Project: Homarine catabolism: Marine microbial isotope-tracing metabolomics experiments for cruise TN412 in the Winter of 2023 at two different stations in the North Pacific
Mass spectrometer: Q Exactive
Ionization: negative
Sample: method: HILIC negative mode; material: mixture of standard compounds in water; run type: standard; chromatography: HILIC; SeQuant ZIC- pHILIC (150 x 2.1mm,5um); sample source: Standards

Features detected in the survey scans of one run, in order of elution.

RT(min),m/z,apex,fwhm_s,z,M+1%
0.82,171.138,4.9e4,19,-,-
0.83,241.084,6.5e4,16,-,-
0.85,119.060,2.1e5,6,-,-
0.85,123.030,5.4e4,15,-,-
0.85,119.043,5.2e4,15,-,-
0.85,126.030,5.0e4,18,-,-
0.86,107.060,5.2e4,15,-,-
0.88,252.100,6.5e4,9,-,-
0.89,213.074,1.6e5,14,-,-
0.89,154.087,8.6e4,32,-,-
0.91,129.091,5.0e4,36,-,-
0.91,121.028,4.7e4,18,-,-
0.94,206.046,9.8e4,51,-,-
0.94,115.039,6.7e4,17,-,-
0.94,151.039,5.9e4,40,-,-
0.94,632.794,5.2e4,13,-,-
0.95,176.046,4.9e4,8,-,-
1.05,61.017,2.2e5,7,-,-
1.05,282.111,4.8e4,7,-,-
1.06,192.077,4.7e4,8,-,-
1.09,119.048,9.6e4,39,-,-
1.09,66.017,8.5e4,32,-,-
1.11,111.019,1.9e5,29,-,-
1.11,164.082,1.9e5,13,-,-
1.11,176.082,1.3e5,27,-,-
1.11,64.018,7.7e4,19,-,-
1.11,129.045,7.1e4,27,-,-
1.11,154.061,5.9e4,28,-,-
1.11,174.086,5.2e4,10,-,-
1.11,165.041,5.0e4,40,-,-
1.12,61.001,4.3e5,63,-,-
1.12,225.089,1.8e5,25,-,-
1.12,122.071,1.5e5,22,-,-
1.12,169.051,1.4e5,10,-,-
1.12,176.093,8.6e4,23,-,-
1.12,223.074,8.3e4,44,-,-
1.12,241.084,8.3e4,36,-,-
1.12,214.109,6.9e4,8,-,-
1.12,226.073,6.7e4,16,-,-
1.12,190.062,6.7e4,8,-,-
1.12,185.046,6.3e4,10,-,-
1.12,212.131,5.3e4,30,-,-
1.12,96.032,4.6e4,19,-,-
1.14,92.032,1.6e5,26,-,-
1.14,147.030,1.2e5,11,-,-
1.14,269.116,6.2e4,19,-,-
1.14,176.065,5.4e4,8,-,-
1.15,110.071,8.2e4,25,-,-
1.15,172.051,7.9e4,25,-,-
1.15,134.054,6.7e4,18,-,-
1.15,190.081,4.6e4,5,-,-
1.17,89.013,2.8e5,26,-,-
1.18,61.017,3.7e5,6,-,-
1.18,69.008,2.7e5,27,-,-
1.18,99.019,2.1e5,19,-,-
1.18,231.100,6.3e4,16,-,-
1.18,126.030,5.3e4,20,-,-
1.20,61.004,7.1e4,5,-,-
1.20,718.762,5.4e4,5,-,-
1.20,293.176,5.0e4,50,-,-
1.21,141.066,6.3e4,7,-,-
1.21,129.091,5.5e4,39,-,-
1.21,123.958,4.7e4,16,-,-
1.21,215.069,4.6e4,8,-,-
1.23,61.017,3.8e5,8,-,-
1.23,215.009,6.4e4,29,-,-
1.23,377.983,4.8e4,9,-,-
1.23,105.032,4.7e4,16,-,-
1.24,76.003,1.0e5,24,-,-
1.24,73.016,8.6e4,31,-,-
1.24,149.071,6.3e4,26,-,-
1.24,139.062,6.2e4,42,-,-
1.26,76.987,3.4e5,9,-,-
1.26,135.019,5.4e4,28,-,-
1.27,104.024,1.8e5,27,-,-
1.27,141.001,1.1e5,47,-,-
1.27,61.027,8.4e4,38,-,-
1.27,187.081,7.0e4,21,-,-
1.27,179.093,6.7e4,36,-,-
1.27,126.066,6.0e4,36,-,-
1.29,107.024,4.8e5,27,-,-
1.29,187.062,2.6e5,26,-,-
1.29,184.062,2.5e5,14,-,-
1.29,200.094,2.2e5,25,-,-
1.29,174.078,2.2e5,28,-,-
1.29,119.024,2.1e5,25,-,-
1.29,158.046,2.1e5,15,-,-
1.29,61.001,1.9e5,10,-,-
1.29,183.067,1.8e5,13,-,-
1.29,79.029,1.6e5,14,-,-
1.29,204.089,1.4e5,35,-,-
1.29,143.035,1.2e5,14,-,-
1.29,172.070,9.9e4,14,-,-
1.29,164.065,8.2e4,13,-,-
1.29,257.116,7.9e4,17,-,-
1.29,242.105,7.8e4,20,-,-
1.29,103.029,7.1e4,38,-,-
1.29,152.082,7.0e4,50,-,-
1.29,214.109,6.3e4,5,-,-
1.29,190.062,5.9e4,9,-,-
1.29,311.169,5.5e4,19,-,-
1.30,90.009,4.6e5,27,-,-
1.30,96.056,4.5e5,4,-,-
1.30,135.067,3.7e5,29,-,-
1.30,108.019,3.6e5,27,-,-
1.30,93.008,3.0e5,15,-,-
1.30,135.055,3.0e5,16,-,-
1.30,162.078,2.7e5,26,-,-
1.30,61.017,2.7e5,15,-,-
1.30,161.046,2.4e5,25,-,-
1.30,165.077,2.3e5,26,-,-
1.30,160.062,2.0e5,28,-,-
1.30,158.072,1.6e5,14,-,-
1.30,188.094,1.4e5,29,-,-
1.30,134.059,1.3e5,26,-,-
1.30,199.073,1.3e5,24,-,-
1.30,196.062,1.3e5,26,-,-
1.30,211.074,1.3e5,16,-,-
1.30,239.105,1.3e5,10,-,-
1.30,139.050,1.1e5,15,-,-
1.30,137.071,1.0e5,19,-,-
1.30,149.082,9.8e4,15,-,-
1.30,224.094,9.7e4,28,-,-
1.30,154.061,9.6e4,11,-,-
1.30,158.055,9.5e4,12,-,-
1.30,179.057,9.3e4,15,-,-
1.30,215.105,8.0e4,9,-,-
1.30,175.098,7.3e4,27,-,-
1.30,145.059,5.7e4,7,-,-
1.30,192.089,5.4e4,24,-,-
1.30,68.024,5.3e4,7,-,-
1.30,176.046,5.2e4,11,-,-
1.30,80.024,5.0e4,12,-,-
1.30,97.051,4.7e4,5,-,-
1.32,148.070,6.4e4,50,-,-
1.33,95.060,1.4e5,32,-,-
1.35,148.062,1.5e5,27,-,-
1.35,132.019,7.4e4,27,-,-
1.35,92.026,7.0e4,14,-,-
1.35,266.116,6.6e4,29,-,-
1.35,212.017,5.5e4,90,-,-
1.37,133.059,2.1e5,16,-,-
1.37,117.928,1.8e5,37,-,-
1.37,239.068,1.1e5,9,-,-
1.37,215.094,7.9e4,31,-,-
1.37,134.046,6.0e4,5,-,-
1.38,133.040,2.6e5,25,-,-
1.38,185.083,2.1e5,33,-,-
1.38,216.089,2.0e5,28,-,-
1.38,142.040,1.5e5,28,-,-
1.38,135.030,1.3e5,32,-,-
1.38,228.089,1.3e5,6,-,-
1.38,121.059,1.1e5,16,-,-
1.38,201.089,1.1e5,27,-,-
1.38,227.105,9.8e4,28,-,-
1.38,180.077,9.6e4,15,-,-
1.38,187.098,9.0e4,28,-,-
1.38,160.070,8.6e4,32,-,-
1.38,132.039,8.5e4,27,-,-
1.38,251.105,8.2e4,30,-,-
1.38,108.032,7.1e4,27,-,-
1.38,119.043,6.9e4,20,-,-
1.38,207.088,6.9e4,7,-,-
1.38,252.100,6.4e4,24,-,-
1.38,141.066,6.4e4,34,-,-
1.38,182.047,6.3e4,27,-,-
1.38,170.072,5.9e4,41,-,-
1.38,226.110,5.6e4,16,-,-
1.38,211.912,5.3e4,16,-,-
1.38,217.084,5.1e4,5,-,-
1.40,107.060,8.1e4,9,-,-
1.40,177.041,5.8e4,16,-,-
1.41,92.013,6.4e4,16,-,-
1.46,272.019,4.9e4,15,-,-
1.50,61.001,2.3e5,7,-,-
1.50,76.003,6.8e4,8,-,-
1.50,134.894,5.4e4,12,-,-
1.53,473.283,5.2e4,31,-,-
1.56,213.074,1.5e5,11,-,-
1.58,61.017,3.6e5,7,-,-
1.58,154.061,4.7e4,15,-,-
1.59,121.029,7.0e4,28,-,-
1.59,116.034,6.4e4,14,-,-
1.61,336.328,1.1e5,26,-,-
1.61,171.138,6.8e4,23,-,-
1.61,166.040,4.7e4,7,-,-
1.61,95.975,4.7e4,20,-,-
1.63,149.009,9.3e4,8,-,-
1.63,212.131,5.2e4,29,-,-
1.63,226.073,4.8e4,32,-,-
1.64,100.985,4.6e5,54,-,-
1.64,178.073,8.7e4,11,-,-
1.64,164.057,7.1e4,7,-,-
1.64,226.990,5.2e4,8,-,-
1.66,157.123,3.9e5,8,1,13
1.66,188.082,5.5e4,6,-,-
1.67,153.019,1.2e5,9,-,-
1.67,74.993,6.7e4,8,-,-
1.67,87.008,4.8e4,43,-,-
1.69,91.018,4.5e5,10,-,-
1.69,87.044,3.3e5,88,-,-
1.69,89.042,9.9e4,8,-,-
1.70,151.070,7.1e4,11,-,-
1.70,61.028,7.0e4,14,-,-
1.72,61.017,1.6e5,8,-,-
1.72,122.054,8.9e4,10,-,-
1.72,223.074,6.9e4,13,-,-
1.72,172.051,6.9e4,12,-,-
1.72,124.059,6.6e4,48,-,-
1.72,108.032,6.5e4,44,-,-
1.72,71.013,6.3e4,27,-,-
1.72,107.060,5.5e4,10,-,-
1.72,187.098,5.3e4,5,-,-
1.72,240.089,4.8e4,6,-,-
1.73,147.084,1.5e5,7,-,-
1.73,131.043,9.1e4,14,-,-
1.73,251.105,8.7e4,7,-,-
1.73,197.083,7.3e4,16,-,-
1.73,175.098,6.6e4,14,-,-
1.73,172.070,6.3e4,20,-,-
1.73,182.047,6.1e4,22,-,-
1.73,148.087,4.9e4,10,-,-
1.73,126.030,4.8e4,6,-,-
1.73,129.045,4.7e4,17,-,-
1.75,293.176,5.4e4,29,-,-
1.75,170.996,5.4e4,49,-,-
1.76,143.107,1.6e5,14,-,-
1.76,95.979,5.8e4,54,-,-
1.76,180.077,5.4e4,9,-,-
1.78,312.012,5.1e4,19,-,-
1.87,61.017,3.5e5,11,-,-
1.90,61.027,7.4e4,37,-,-
1.90,154.087,5.9e4,21,-,-
1.90,266.116,5.7e4,37,-,-
1.92,76.003,8.9e4,22,-,-
1.92,135.019,5.6e4,8,-,-
1.92,170.072,5.2e4,9,-,-
1.92,115.014,5.0e4,18,-,-
1.95,129.091,9.4e4,7,-,-
1.96,146.024,5.5e4,5,-,-
1.96,116.034,5.2e4,14,-,-
1.96,115.039,4.8e4,5,-,-
1.98,156.056,1.8e5,29,-,-
1.98,191.093,1.7e5,28,-,-
1.98,169.051,1.3e5,6,-,-
1.98,149.082,1.1e5,11,-,-
1.98,239.140,6.6e4,81,-,-
1.98,214.109,6.4e4,5,-,-
1.98,215.105,6.1e4,38,-,-
1.98,143.082,6.1e4,21,-,-
1.98,282.111,5.9e4,7,-,-
1.98,215.094,5.4e4,8,-,-
1.98,199.098,4.7e4,6,-,-
1.99,134.894,6.3e4,39,-,-
1.99,107.060,5.9e4,8,-,-
1.99,148.087,5.7e4,7,-,-
2.01,61.004,5.4e4,14,-,-
2.02,200.963,3.8e5,5,-,-
2.02,202.960,1.6e5,5,-,-
2.04,176.046,5.9e4,40,-,-
2.08,158.055,6.8e4,41,-,-
2.10,558.248,9.0e4,13,-,-
2.11,537.270,1.2e5,13,-,-
2.11,119.043,7.0e4,24,-,-
2.13,148.070,7.0e4,22,-,-
2.13,73.016,6.6e4,46,-,-
2.14,170.047,6.6e4,12,-,-
2.14,105.032,5.9e4,6,-,-
2.16,536.267,3.6e5,15,-,-
2.16,133.040,2.1e5,27,-,-
2.16,61.017,1.4e5,12,-,-
2.16,180.077,1.0e5,8,-,-
2.16,134.054,7.8e4,45,-,-
2.16,64.018,5.7e4,11,-,-
2.18,255.100,9.6e4,33,-,-
2.18,152.082,6.6e4,39,-,-
2.18,219.088,6.0e4,8,-,-
2.19,134.071,3.9e5,7,-,-
2.19,89.013,2.8e5,16,-,-
2.19,213.089,2.3e5,22,-,-
2.19,146.035,2.1e5,18,-,-
2.19,184.062,1.9e5,16,-,-
2.19,225.089,1.9e5,15,-,-
2.19,201.078,1.6e5,20,-,-
2.19,95.060,1.5e5,16,-,-
2.19,152.046,1.4e5,15,-,-
2.19,115.029,1.3e5,14,-,-
2.19,146.054,1.3e5,16,-,-
2.19,138.030,1.3e5,7,-,-
2.19,139.050,1.2e5,13,-,-
2.19,123.019,1.0e5,8,-,-
2.19,178.062,1.0e5,16,-,-
2.19,154.087,9.5e4,12,-,-
2.19,205.073,8.9e4,11,-,-
2.19,66.017,8.1e4,10,-,-
2.19,187.098,7.5e4,33,-,-
2.19,123.030,7.1e4,15,-,-
2.19,226.073,7.1e4,14,-,-
2.19,223.074,7.1e4,27,-,-
2.19,207.088,6.9e4,5,-,-
2.19,149.071,6.8e4,33,-,-
2.19,160.070,6.3e4,24,-,-
2.19,170.072,6.1e4,25,-,-
2.19,177.041,5.4e4,21,-,-
2.19,153.066,5.0e4,7,-,-
2.21,96.056,4.8e5,29,-,-
2.21,108.019,4.1e5,12,-,-
2.21,108.056,4.1e5,16,-,-
2.21,67.029,3.9e5,13,-,-
2.21,172.062,3.6e5,12,-,-
2.21,97.040,3.2e5,7,-,-
2.21,93.008,3.1e5,44,-,-
2.21,76.987,2.5e5,11,-,-
2.21,115.075,2.5e5,10,-,-
2.21,123.067,2.3e5,15,-,-
2.21,160.062,2.0e5,14,-,-
2.21,183.067,2.0e5,10,-,-
2.21,104.024,1.9e5,24,-,-
2.21,94.029,1.8e5,8,-,-
2.21,210.078,1.7e5,16,-,-
2.21,108.039,1.6e5,12,-,-
2.21,79.029,1.6e5,14,-,-
2.21,109.051,1.5e5,6,-,-
2.21,117.045,1.5e5,8,-,-
2.21,176.082,1.5e5,13,-,-
2.21,122.071,1.4e5,16,-,-
2.21,117.020,1.3e5,9,-,-
2.21,137.046,1.3e5,7,-,-
2.21,135.030,1.3e5,26,-,-
2.21,125.071,1.3e5,12,-,-
2.21,243.100,1.2e5,11,-,-
2.21,196.062,1.2e5,16,-,-
2.21,187.073,1.2e5,11,-,-
2.21,172.070,1.1e5,7,-,-
2.21,119.035,1.1e5,11,-,-
2.21,230.105,1.1e5,17,-,-
2.21,143.035,1.1e5,19,-,-
2.21,155.036,1.0e5,11,-,-
2.21,93.045,9.9e4,31,-,-
2.21,137.071,8.9e4,12,-,-
2.21,158.035,8.6e4,18,-,-
2.21,131.060,8.4e4,15,-,-
2.21,257.116,7.4e4,32,-,-
2.21,164.065,7.3e4,29,-,-
2.21,252.100,7.1e4,58,-,-
2.21,179.093,6.8e4,10,-,-
2.21,139.062,6.3e4,28,-,-
2.21,215.068,6.1e4,39,-,-
2.21,185.046,5.7e4,29,-,-
2.21,240.100,5.6e4,10,-,-
2.21,251.105,5.5e4,16,-,-
2.21,129.045,5.3e4,27,-,-
2.21,134.046,5.3e4,5,-,-
2.21,217.073,5.2e4,14,-,-
2.21,184.007,5.1e4,35,-,-
2.21,61.005,4.9e4,14,-,-
2.21,61.037,4.9e4,5,-,-
2.21,149.035,4.7e4,16,-,-
2.22,74.990,2.0e5,6,-,-
2.22,179.057,9.2e4,38,-,-
2.22,241.084,9.0e4,17,-,-
2.22,92.021,8.9e4,6,-,-
2.22,61.027,8.0e4,43,-,-
2.22,197.083,7.8e4,27,-,-
2.22,192.089,7.6e4,27,-,-
2.22,92.013,6.2e4,8,-,-
2.22,226.085,4.9e4,10,-,-
2.22,195.067,4.8e4,13,-,-
2.22,226.110,4.7e4,17,-,-
2.24,171.011,1.1e5,4,-,-
2.24,114.934,5.1e4,66,-,-
2.25,151.062,1.4e5,30,-,-
2.25,175.098,6.5e4,11,-,-
2.27,61.001,3.2e5,8,-,-
2.27,164.057,7.8e4,11,-,-
2.27,99.055,7.3e4,51,-,-
2.27,241.073,7.0e4,5,-,-
2.28,135.044,1.3e5,4,-,-
2.28,135.970,7.9e4,24,-,-
2.30,101.060,2.0e5,12,-,-
2.30,214.081,1.5e5,11,-,-
2.30,102.055,1.0e5,42,-,-
2.30,63.999,8.7e4,92,-,-
2.30,71.013,6.0e4,48,-,-
2.30,140.977,4.8e4,10,-,-
2.33,334.897,1.4e5,23,-,-
2.33,400.868,1.1e5,28,-,-
2.34,182.047,6.9e4,31,-,-
2.34,170.996,6.6e4,56,-,-
2.36,440.861,5.9e4,8,-,-
2.37,74.993,7.1e4,40,-,-
2.37,144.975,4.9e4,39,-,-
2.39,117.020,1.0e5,10,-,-
2.39,135.019,5.4e4,25,-,-
2.42,90.970,6.7e4,37,-,-
2.42,207.088,4.7e4,12,-,-
2.47,215.094,7.7e4,27,-,-
2.47,126.030,5.9e4,28,-,-
2.47,119.043,5.3e4,11,-,-
2.48,169.098,1.5e5,30,-,-
